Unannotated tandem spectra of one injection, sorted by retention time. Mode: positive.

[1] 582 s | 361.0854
179.036 31
183.029 100
184.032 12
241.050 36
242.058 9
245.079 66
273.076 74
274.079 16
286.049 10
301.072 19

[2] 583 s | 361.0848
107.049 16
179.034 35
183.030 100
184.032 15
241.051 41
245.082 68
273.075 90
274.081 12
286.045 12
301.072 23

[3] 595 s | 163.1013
77.036 11
79.053 11
107.049 100
108.052 9

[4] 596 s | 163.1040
77.038 7
79.056 11
91.058 6
107.049 100
108.051 10

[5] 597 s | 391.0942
123.053 9
167.032 9
193.052 25
197.044 100
198.046 18
271.056 36
272.075 8
275.090 41
303.086 55
304.094 20

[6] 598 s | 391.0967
123.042 19
167.036 15
193.050 16
197.044 100
198.054 9
271.061 30
275.091 37
303.088 42
304.087 11
331.081 21

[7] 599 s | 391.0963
123.045 18
167.034 15
193.050 23
197.044 100
198.047 13
271.058 34
275.093 47
276.096 11
303.088 68
331.081 26

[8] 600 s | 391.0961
123.043 22
167.035 12
193.050 28
197.044 100
271.062 43
272.063 15
275.090 55
303.086 80
304.088 13
331.080 26

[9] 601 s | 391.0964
123.044 17
167.033 13
193.048 26
197.044 100
271.059 39
272.066 11
275.093 51
303.086 77
304.090 13
331.082 23

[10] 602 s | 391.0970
123.045 20
167.036 16
193.050 18
197.045 100
198.047 15
271.061 38
275.090 62
303.086 76
304.089 17
331.082 21

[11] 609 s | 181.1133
79.056 24
81.071 20
91.054 22
93.070 77
95.086 37
105.069 47
107.085 100
119.082 31
121.101 41
135.115 45

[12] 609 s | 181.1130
77.039 22
79.054 38
81.070 26
93.070 65
95.086 24
105.070 25
107.084 100
121.102 39
135.116 56
163.114 25

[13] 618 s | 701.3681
175.113 11
183.062 10
201.066 10
257.227 19
275.238 39
285.218 25
303.231 100
304.230 22
503.303 28
504.303 10

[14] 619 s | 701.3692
201.084 8
257.229 32
275.236 43
285.221 45
286.219 11
303.230 100
304.233 31
321.237 14
467.284 16
503.301 27

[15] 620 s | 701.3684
183.070 12
257.228 56
275.238 50
285.220 48
286.224 20
303.233 100
304.234 30
321.235 11
503.303 34
504.305 13

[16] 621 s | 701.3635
183.063 15
257.226 37
275.236 38
285.220 34
286.233 13
303.231 100
304.234 17
321.237 11
467.281 11
503.297 40

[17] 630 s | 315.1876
91.055 6
95.085 7
147.043 11
182.019 12
182.078 6
195.153 7
197.045 100
197.123 6
241.189 7
297.179 6

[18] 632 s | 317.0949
147.043 9
182.021 14
197.044 100
198.047 11
317.098 5

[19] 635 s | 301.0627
91.054 81
137.053 51
143.081 70
145.094 59
147.113 65
171.114 48
241.142 49
241.249 49
258.046 65
286.055 100

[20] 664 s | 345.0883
284.076 32
299.066 10
312.062 100
315.053 12
330.072 62
330.128 29
331.079 23
332.085 12

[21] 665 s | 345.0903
284.065 24
285.071 8
301.081 5
312.061 100
313.065 24
315.042 5
329.068 5
330.073 90
331.073 14

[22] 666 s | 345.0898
284.067 40
285.069 7
301.069 5
312.061 96
313.067 19
315.042 5
329.078 10
330.072 100
331.073 24
332.089 5

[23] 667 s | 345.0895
269.046 4
284.068 36
285.076 11
312.065 100
313.068 19
330.074 89
331.072 12

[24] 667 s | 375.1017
107.049 33
167.035 17
193.052 17
197.044 100
255.065 47
256.067 17
259.096 60
260.096 17
287.091 69
315.084 28

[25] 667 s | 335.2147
71.047 10
81.070 10
93.069 31
105.069 11
107.085 11
161.134 35
185.134 14
213.129 100
214.131 15
299.203 11

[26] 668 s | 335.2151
93.070 35
99.080 9
105.071 9
107.084 21
161.131 39
187.147 11
213.127 100
214.131 18
227.146 10
299.199 16

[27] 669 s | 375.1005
107.048 23
167.035 14
193.048 21
197.045 100
255.065 36
259.096 58
260.099 12
287.093 52
288.094 15
315.086 17

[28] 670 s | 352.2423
93.070 15
99.080 12
107.086 10
161.132 32
187.151 10
213.128 100
214.132 20
289.215 14
299.203 41
300.207 9

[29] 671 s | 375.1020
107.050 19
167.035 12
193.049 24
197.045 100
198.049 10
255.066 40
256.071 9
259.096 49
287.091 67
315.085 17

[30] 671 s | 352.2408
93.071 17
107.085 10
161.132 43
179.143 13
213.127 100
214.130 15
281.189 9
289.214 17
299.202 31
300.202 11

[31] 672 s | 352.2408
93.071 16
159.113 17
161.134 37
179.142 12
213.128 100
214.130 24
271.203 12
289.218 23
299.200 38
300.203 12

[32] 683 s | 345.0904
269.043 14
284.073 10
287.063 16
295.060 17
311.055 18
312.064 100
313.066 18
315.048 19
329.063 46
330.073 50

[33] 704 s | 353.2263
81.070 20
97.106 14
109.100 15
137.062 14
149.061 21
151.040 34
165.054 100
166.058 18
177.090 22
191.072 15

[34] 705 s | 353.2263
69.070 23
81.069 30
121.063 20
123.116 17
149.059 44
151.040 32
165.055 100
166.059 24
191.072 27
299.205 15

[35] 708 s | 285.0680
91.062 32
119.090 22
167.035 22
242.054 44
270.053 100

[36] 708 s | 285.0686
145.102 25
167.034 15
225.053 17
242.055 41
242.086 53
270.049 100

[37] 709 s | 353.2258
69.070 11
95.086 22
109.101 14
135.043 11
147.079 16
149.059 28
151.040 25
165.054 100
177.091 11
191.070 15

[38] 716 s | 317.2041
105.068 36
119.085 36
121.100 27
133.102 41
145.099 26
159.118 22
161.132 100
171.116 24
187.148 57
189.127 24

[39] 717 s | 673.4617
109.102 11
245.153 48
246.158 8
255.209 34
273.220 36
274.225 8
283.204 14
301.217 100
302.220 30
319.225 11

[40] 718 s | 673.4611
109.102 9
245.154 48
246.157 9
255.211 31
256.213 8
273.221 28
283.205 11
301.216 100
302.219 22
319.225 8

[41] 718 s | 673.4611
109.100 8
245.154 49
246.157 10
255.211 35
273.221 32
274.227 9
283.207 12
301.216 100
302.220 23
319.229 8

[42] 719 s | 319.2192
71.049 26
81.069 23
105.068 36
109.099 18
127.110 19
131.084 21
133.101 32
145.100 36
187.148 100
255.207 19

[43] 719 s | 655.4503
109.102 11
127.110 8
189.088 11
245.154 58
255.211 46
259.166 19
273.216 27
283.202 15
301.217 100
302.214 26

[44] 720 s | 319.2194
93.069 18
95.085 19
105.068 37
127.114 21
131.084 27
133.100 39
145.098 27
171.114 18
187.147 100
188.149 19

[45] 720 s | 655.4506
109.102 21
231.140 10
245.153 53
255.210 49
256.211 13
273.216 30
283.207 26
301.216 100
302.223 32
319.224 10

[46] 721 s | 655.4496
109.104 17
149.059 10
245.152 63
246.160 14
255.211 57
273.221 41
274.225 10
283.207 14
301.218 100
302.217 30

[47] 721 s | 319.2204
71.048 27
105.070 24
109.103 12
127.111 28
131.086 20
133.101 27
143.085 23
145.101 26
187.148 100
188.149 16

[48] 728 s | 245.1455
91.054 36
95.086 48
105.070 56
107.086 37
131.085 51
143.086 71
145.101 63
157.102 100
159.116 69
199.148 72

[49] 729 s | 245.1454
95.086 43
105.070 33
107.086 37
117.071 30
131.084 50
143.086 54
145.100 58
157.101 100
159.117 52
199.148 71

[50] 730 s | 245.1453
95.085 43
105.071 40
107.085 31
129.069 30
131.085 43
143.085 59
145.101 54
157.101 100
159.117 52
199.147 85

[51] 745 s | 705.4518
271.199 6
289.216 20
290.222 9
299.202 18
317.210 100
318.219 20
318.269 6
335.227 13
353.231 4

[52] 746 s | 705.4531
271.209 12
272.208 5
289.219 10
299.202 26
300.204 7
317.213 100
318.213 21
335.225 22
336.218 5

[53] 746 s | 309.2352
69.069 74
81.070 40
93.070 57
95.087 38
105.070 39
109.102 30
121.066 100
147.080 32
161.095 79
163.112 70

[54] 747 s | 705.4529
271.200 10
271.243 5
289.217 20
299.200 18
300.203 7
317.211 100
318.216 24
319.215 5
335.224 11

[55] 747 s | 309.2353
69.070 59
81.070 53
93.070 38
105.069 39
107.049 41
107.086 37
121.063 100
147.080 45
161.095 100
163.113 69

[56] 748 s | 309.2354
69.069 59
81.069 35
93.069 49
107.048 37
109.100 31
121.064 91
145.102 30
147.080 35
161.095 100
163.112 65

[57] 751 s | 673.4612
109.101 15
149.057 4
189.091 7
231.139 7
245.152 12
255.211 17
256.210 5
283.205 8
301.215 100
302.220 23

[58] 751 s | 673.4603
109.100 17
149.060 5
189.091 7
231.137 6
245.153 11
255.211 15
283.204 5
301.216 100
302.220 25

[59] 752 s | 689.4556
109.103 14
189.096 9
231.139 9
245.152 13
255.212 23
259.167 8
283.200 8
301.215 100
302.220 33
317.212 8

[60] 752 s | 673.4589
109.100 18
149.059 6
189.090 9
231.138 7
245.154 12
255.212 13
283.209 7
301.217 100
302.221 18

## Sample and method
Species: Eremophila viscida
Acquired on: micrOTOF-Q II
Setting: eremean
Material: leaf extract
Phylogenetic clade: h
Study: Plant tribe Myoporeae: 291 species and subspecies
MassIVE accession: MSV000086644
